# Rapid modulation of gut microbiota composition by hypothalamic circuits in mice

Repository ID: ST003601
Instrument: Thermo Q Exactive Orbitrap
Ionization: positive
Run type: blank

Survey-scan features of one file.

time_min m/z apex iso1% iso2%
7.09 213.9828 6.5e5 6 28
7.14 74.0601 7.1e7 0 -
7.14 75.0634 2.5e6 6 -
7.14 100.1120 1.1e6 6 -
7.19 142.1227 6.2e7 0 -
7.19 74.0601 4.6e7 0 -
7.19 143.1260 5.4e6 4 -
7.30 83.0603 1.4e8 5 -
7.30 116.1070 7.3e7 6 -
7.30 81.0448 1.9e7 4 2
7.30 95.0604 7.9e6 6 -
7.30 130.1590 3.0e6 - -
7.30 84.0574 1.2e6 - -
7.30 110.0200 1.0e6 - -
7.30 160.1331 1.0e6 7 -
7.30 138.0889 5.4e5 - -
7.36 64.0160 2.1e6 - -
7.36 132.1018 1.2e6 - -
7.36 186.1488 5.5e5 10 -
7.36 122.0964 5.0e5 - -
7.41 144.9821 1.2e7 - -
7.41 146.9803 5.2e6 - -
7.41 88.0392 7.5e5 - -
7.41 123.0552 6.5e5 - -
7.41 94.0525 5.2e5 - -
7.46 81.0448 1.7e7 5 2
7.52 141.1135 5.3e5 - -
7.52 96.0637 4.7e5 - -
7.57 74.0964 2.3e6 - -
7.57 74.0601 1.2e6 - -
7.73 84.0637 5.4e6 - -
7.73 146.9803 3.7e6 - -
7.73 74.0965 2.8e6 - -
7.73 60.0447 1.1e6 - -
7.73 84.0574 9.0e5 - -
7.73 94.0525 5.2e5 - -
7.79 73.0761 8.5e5 - -
7.79 141.1134 6.3e5 - -
7.79 172.9563 5.5e5 - -
7.89 343.2952 1.2e6 - -
7.95 64.0161 1.9e6 - -
7.95 84.0574 9.2e5 - -
8.00 83.0604 1.1e8 - -
8.00 108.0682 6.3e5 - -
8.00 285.1452 4.5e5 - -
8.05 81.0449 1.9e7 - -
8.05 74.0965 3.0e6 - -
8.05 128.1070 4.8e5 - -
8.11 102.0913 1.4e6 5 -
8.21 130.1087 8.0e6 4 -
8.21 182.9851 2.7e6 5 -
8.27 74.0964 3.0e6 - -
8.27 84.0807 2.0e6 - -
8.27 123.0552 7.8e5 - -
8.27 108.0681 6.3e5 - -
8.27 67.0418 5.7e5 - -
8.32 95.0603 8.5e6 - -
8.32 64.0160 3.1e6 - -
8.32 110.0200 9.4e5 - -
8.32 82.0480 9.4e5 - -
8.32 140.0792 7.4e5 - -
8.32 60.0810 7.0e5 - -
8.32 94.0525 5.9e5 11 -
8.38 176.1134 2.1e8 - -
8.38 83.0603 1.3e8 5 -
8.38 129.1045 4.2e7 - -
8.38 175.1101 2.0e7 - -
8.38 128.1012 3.6e6 - -
8.38 152.1075 1.7e6 - -
8.38 60.0447 1.1e6 - -
8.38 84.0574 1.1e6 - -
8.38 114.0726 1.0e6 6 -
8.38 178.1174 9.4e5 - -
8.38 174.1068 8.0e5 - -
8.38 124.0851 6.6e5 - -
8.38 102.0913 6.3e5 - -
8.38 199.1162 6.3e5 - -
8.38 177.1199 5.7e5 - -
8.38 276.0378 4.7e5 - -
8.43 307.0355 5.8e5 - -
8.54 79.9897 8.0e5 - -
8.54 104.1069 6.6e5 - -
8.59 139.1190 3.0e8 - -
8.59 81.0448 2.2e7 4 2
8.59 138.1158 1.5e7 - -
8.59 138.1218 2.2e6 14 -
8.59 132.1019 1.8e6 - -
8.59 84.0807 1.7e6 - -
8.59 141.1231 1.2e6 - -
8.59 110.0200 8.5e5 - -
8.59 83.0629 8.5e5 - -
8.59 114.0662 7.6e5 - -
8.59 280.0700 6.6e5 - -
8.59 94.0525 6.4e5 - -
8.59 469.2618 5.3e5 - -
8.64 83.0603 1.2e8 - -
8.64 64.0160 3.6e6 - -
8.64 79.0291 6.4e5 - -
8.70 100.0756 3.7e6 5 -
8.70 105.0423 3.2e6 4 -
8.70 79.9898 7.5e5 - -
8.70 123.0552 5.8e5 - -
8.75 95.0603 8.9e6 7 -
8.75 270.0412 1.5e6 5 30
8.75 84.0574 8.0e5 - -
8.81 83.0604 1.1e8 - -
8.81 92.1102 1.1e7 - -
8.81 139.1133 2.4e6 3 -
8.81 139.1235 1.7e6 - -
8.81 139.1146 1.6e6 4 -
8.81 140.1252 1.1e6 - -
8.81 277.2304 9.7e5 - -
8.81 139.1263 8.9e5 - -
8.81 60.0447 7.7e5 - -
8.81 139.0746 7.6e5 - -
8.81 172.9562 7.2e5 - -
8.81 139.1102 6.9e5 - -
8.81 217.0962 6.7e5 - -
8.81 139.1620 6.6e5 - -
8.81 213.9827 6.5e5 - -
8.81 137.1125 6.2e5 - -
8.81 292.0231 6.0e5 - -
8.81 367.1262 4.4e5 - -
8.86 82.0481 1.0e6 - -
8.97 146.1175 2.0e6 7 -
8.97 141.1133 1.6e6 - -
9.08 60.0640 1.7e6 - -
9.08 90.0913 7.1e5 - -
9.08 60.0573 6.0e5 - -
9.19 156.0721 2.0e8 0 4
9.19 81.0448 2.1e7 5 1
9.19 138.0485 1.5e7 - -
9.19 155.0688 8.6e6 - -
9.19 144.9821 6.0e6 - -
9.19 84.0637 4.3e6 - -
9.19 109.0633 2.5e6 - -
9.19 157.0714 1.6e6 - -
9.19 155.0749 1.2e6 - -
9.19 107.0654 8.8e5 - -
9.19 365.0558 8.6e5 - -
9.19 140.0443 6.8e5 - -
9.19 137.0452 6.2e5 - -
9.24 245.9678 7.0e5 - -
9.24 88.0757 6.9e5 - -
9.35 124.1001 4.6e6 - -
9.35 105.0423 3.2e6 - -
9.40 144.9822 6.7e6 4 48
9.40 79.0291 6.3e5 - -
9.46 130.1590 1.5e6 - -
9.46 213.9828 6.3e5 - -
9.46 130.0611 5.4e5 5 -
9.46 172.9563 4.8e5 - -
9.62 124.1001 1.9e8 0 -
9.62 81.0448 2.0e7 - -
9.62 77.0913 9.0e6 - -
9.62 123.0968 8.0e6 - -
9.62 123.1030 1.5e6 10 5
9.62 255.0224 7.3e5 - -
9.62 136.0969 5.5e5 - -
9.62 265.0511 4.4e5 - -
9.67 118.0863 9.9e5 5 -
9.72 83.0604 9.1e7 4 -
9.72 64.0160 4.6e6 - -
9.78 120.1020 8.9e5 - -
9.88 81.0449 2.1e7 5 -
9.88 95.0604 8.1e6 - -
9.88 141.1135 6.9e6 - -
9.88 79.9898 1.0e6 3 -
9.88 94.0526 5.7e5 - -
9.88 131.0816 5.2e5 - -
9.94 192.1085 1.2e8 - -
9.94 145.0996 9.8e6 - -
9.94 191.1052 8.9e6 - -
9.94 174.0849 8.2e6 - -
9.94 130.0676 3.7e6 - -
9.94 127.0760 1.4e6 - -
9.94 156.0745 9.8e5 - -
9.94 88.0757 6.8e5 - -
9.94 194.1126 6.6e5 - -
9.94 84.0574 6.2e5 - -
9.94 144.0963 5.9e5 - -
9.94 173.0816 5.7e5 - -
9.94 67.0418 5.4e5 - -
9.99 83.0604 6.7e7 - -
10.05 64.0160 5.0e6 - -
10.05 105.0424 4.6e6 - -
10.10 144.9822 5.9e6 - -
10.15 122.0799 1.1e6 - -
10.15 94.0526 6.0e5 - -
10.15 122.1198 4.4e5 - -
10.21 122.0844 2.5e8 0 -
10.21 83.0604 7.9e7 - -
10.21 81.0448 2.1e7 4 -
10.21 121.0812 8.4e6 - -
10.21 95.0604 8.4e6 6 -
10.21 60.0559 2.7e6 - -
10.21 243.1614 2.0e6 - -
10.21 144.0663 7.9e5 - -
10.21 84.0574 5.9e5 - -
10.21 116.0707 5.6e5 - -
10.26 141.1135 9.0e6 5 -
10.26 83.0580 5.6e5 - -
10.31 79.0292 7.1e5 7 10
10.37 95.0604 8.7e6 6 -
10.37 107.9668 5.5e5 - -
10.53 64.0160 4.6e6 - -
10.53 79.9898 2.2e6 2 11
10.53 123.9408 5.6e5 - -
10.58 74.0966 2.7e6 - -
10.64 81.0449 2.1e7 - -
10.64 94.0526 5.5e5 - -
10.64 84.0574 4.5e5 - -
10.69 74.0965 3.3e6 - -
10.75 95.0605 7.4e6 - -
10.80 79.9898 1.2e6 - -
10.80 94.0526 5.9e5 - -
10.91 82.0483 7.4e5 - -
11.02 83.0604 4.9e7 6 -
11.02 144.9821 4.1e6 - -
11.02 96.0637 4.8e5 - -
11.07 81.0448 2.0e7 - -
11.07 105.0424 6.7e6 - -
11.07 107.9668 9.5e5 - -
11.12 74.0965 3.5e6 - -
11.12 130.1591 2.0e6 - -
11.18 83.0604 5.7e7 5 -
11.18 125.0760 1.3e7 - -
11.18 94.0621 9.8e6 1 -
11.18 169.0398 2.5e6 - -
11.18 88.0757 7.1e5 - -
11.18 124.0727 4.6e5 - -
11.23 82.0481 9.6e5 - -
11.23 124.1001 6.7e5 - -
11.23 94.0526 5.6e5 - -
11.28 74.0965 3.0e6 - -
11.28 84.0574 4.8e5 - -
11.50 83.0604 4.7e7 - -
11.50 64.0160 6.7e6 - -
11.55 154.0742 1.0e7 - -
11.55 198.0381 1.7e6 - -
11.55 88.0756 6.8e5 - -
11.55 136.0637 6.2e5 - -
11.55 373.0867 5.9e5 - -
11.55 220.0199 5.4e5 - -
11.55 395.0687 4.9e5 - -
11.61 105.0423 9.1e6 5 -
11.61 139.1190 6.6e5 - -
11.61 108.0681 5.5e5 - -
11.66 83.0603 6.0e7 - -
11.66 81.0448 2.0e7 - -
11.66 64.0160 8.5e6 - -
11.66 94.0525 5.7e5 11 -
11.66 96.0637 5.0e5 - -
11.66 67.0418 4.8e5 - -
11.83 105.0423 8.4e6 - -
11.88 158.9640 1.4e6 2 -
11.88 226.9513 1.2e6 4 -
11.88 90.9766 1.1e6 - -
11.88 123.0069 4.4e5 - -
11.93 108.0681 6.1e5 - -
12.04 110.0569 4.6e6 - -
12.04 154.0207 2.5e6 - -
12.10 83.0603 5.3e7 - -
12.10 88.0756 5.6e5 - -
12.10 79.9898 4.9e5 - -
12.10 67.0418 4.6e5 - -
12.26 183.0191 7.1e5 - -
12.31 84.0637 2.8e6 - -
12.31 74.0964 2.2e6 - -
12.31 139.0552 1.7e6 - -
12.42 64.0160 7.0e6 - -
12.47 83.0603 5.7e7 5 -
12.47 95.0604 7.5e6 - -
12.47 79.0291 5.6e5 - -
12.47 139.1190 5.2e5 - -
12.47 84.0574 5.0e5 - -
12.53 83.0629 4.7e5 - -
12.63 79.9898 5.9e5 - -
12.69 88.0756 6.3e5 - -
12.79 83.0603 5.5e7 - -
12.84 113.1073 5.5e5 - -
13.00 94.0525 5.0e5 - -
13.11 84.0637 2.5e6 - -
13.11 130.1590 2.3e6 - -
13.16 74.0965 4.5e6 5 -
13.16 88.0757 8.9e5 - -
13.22 81.0448 1.8e7 4 -
13.22 105.0423 5.3e6 - -
13.22 148.9933 6.7e5 - -
13.22 84.0574 4.7e5 - -
13.38 83.0603 5.1e7 5 -
13.38 81.0448 1.8e7 4 -
13.38 146.9803 1.7e6 - -
13.43 64.0160 4.2e6 - -
13.43 82.0481 8.3e5 7 -
13.43 94.0525 5.1e5 - -
13.59 95.0604 6.6e6 - -
13.64 107.9668 1.3e6 - -
13.75 105.0423 4.3e6 - -
13.80 64.0160 3.6e6 - -
14.01 74.0965 3.0e6 - -
14.12 146.9803 1.5e6 - -
14.12 88.0756 7.0e5 - -
14.12 79.0291 5.6e5 - -
14.17 79.9898 5.6e5 - -
14.17 94.0525 5.1e5 - -
14.22 74.0964 2.9e6 - -
14.28 83.0603 5.3e7 - -
14.28 105.0423 4.6e6 - -
14.28 64.0160 3.9e6 - -
14.38 95.0603 6.3e6 - -
14.38 88.0756 7.5e5 - -
14.44 82.0481 7.7e5 - -
14.44 79.0291 5.8e5 - -
14.60 88.0756 6.9e5 - -
14.76 83.0603 4.6e7 6 -
14.92 74.0964 2.6e6 - -
14.92 84.0637 2.3e6 - -
14.97 64.0160 3.4e6 - -
15.08 81.0448 1.6e7 - -
15.08 64.0160 3.6e6 - -
15.08 84.0637 2.5e6 - -
15.08 100.0756 2.3e6 - -
15.08 88.0757 7.3e5 - -
15.13 83.0603 4.9e7 5 -
15.13 105.0423 3.9e6 - -
15.13 74.0964 3.1e6 - -
15.19 95.0604 6.2e6 - -
15.19 141.1135 7.3e5 - -
15.19 94.0525 4.6e5 - -
15.19 84.0574 4.4e5 - -
15.24 249.0451 3.1e6 0 9
15.29 88.0756 7.9e5 - -
15.29 79.0291 5.2e5 - -
15.34 81.0448 1.5e7 - -
15.61 83.0603 4.6e7 3 -
15.67 81.0448 1.6e7 4 -
15.67 144.9821 2.9e6 - -
15.67 146.9803 1.3e6 - -
15.67 141.1134 7.1e5 - -
15.67 79.0291 5.2e5 - -
15.88 74.0965 2.5e6 - -
16.09 95.0603 5.5e6 - -
16.14 88.0756 9.1e5 - -
16.25 165.0879 2.2e7 - -
16.25 187.0698 2.0e6 - -
16.25 118.0791 1.7e6 - -
16.25 164.0846 9.0e5 - -
16.30 209.0517 7.1e5 - -
16.30 82.0481 6.7e5 - -
16.41 100.0756 2.9e6 - -
16.41 151.0352 7.1e5 4 16
16.57 83.0603 5.7e7 5 -
16.57 185.1272 4.7e7 - -
16.57 81.0448 1.5e7 5 1
16.57 74.0964 4.7e6 - -
16.57 64.0160 3.1e6 - -
16.57 184.1238 1.9e6 - -
16.57 207.1090 1.6e6 - -
16.57 369.2466 1.2e6 - -
16.57 88.0756 1.2e6 - -
16.57 184.1301 7.3e5 - -
16.57 79.9897 7.3e5 - -
16.57 84.0574 5.1e5 - -
16.57 391.2283 4.6e5 - -
16.79 82.0481 6.3e5 - -
17.00 155.1270 2.1e7 - -
17.00 137.1034 2.5e6 - -
17.00 154.1236 1.1e6 - -
17.06 64.0160 2.7e6 - -
17.06 141.1134 6.8e5 - -
17.06 79.9898 6.6e5 - -
17.06 177.1089 4.9e5 - -
17.06 199.0908 4.7e5 - -
17.11 83.0604 4.8e7 - -
17.11 81.0448 1.4e7 5 -
17.16 64.0160 2.7e6 - -
17.22 79.9898 6.0e5 3 -
17.38 84.0637 2.3e6 - -
17.43 74.0965 3.9e6 - -
17.59 141.1136 5.2e5 - -
17.86 81.0448 1.3e7 4 1
17.86 74.0964 3.9e6 - -
17.86 88.0756 9.7e5 - -
17.86 79.9898 4.6e5 - -
17.97 81.0449 1.0e7 - -
18.08 83.0603 4.1e7 - -
18.13 79.9898 4.5e5 - -
18.18 81.0448 1.3e7 - -
18.18 88.0757 1.1e6 - -
18.18 141.1134 5.6e5 - -
18.29 74.0965 3.4e6 - -
18.40 64.0160 2.4e6 - -
18.45 83.0604 3.4e7 - -
18.61 81.0448 1.3e7 5 1
18.61 74.0965 4.5e6 - -
18.61 100.0757 2.5e6 - -
18.61 146.9803 1.2e6 - -
18.61 88.0757 1.1e6 - -
18.61 79.0291 4.5e5 - -
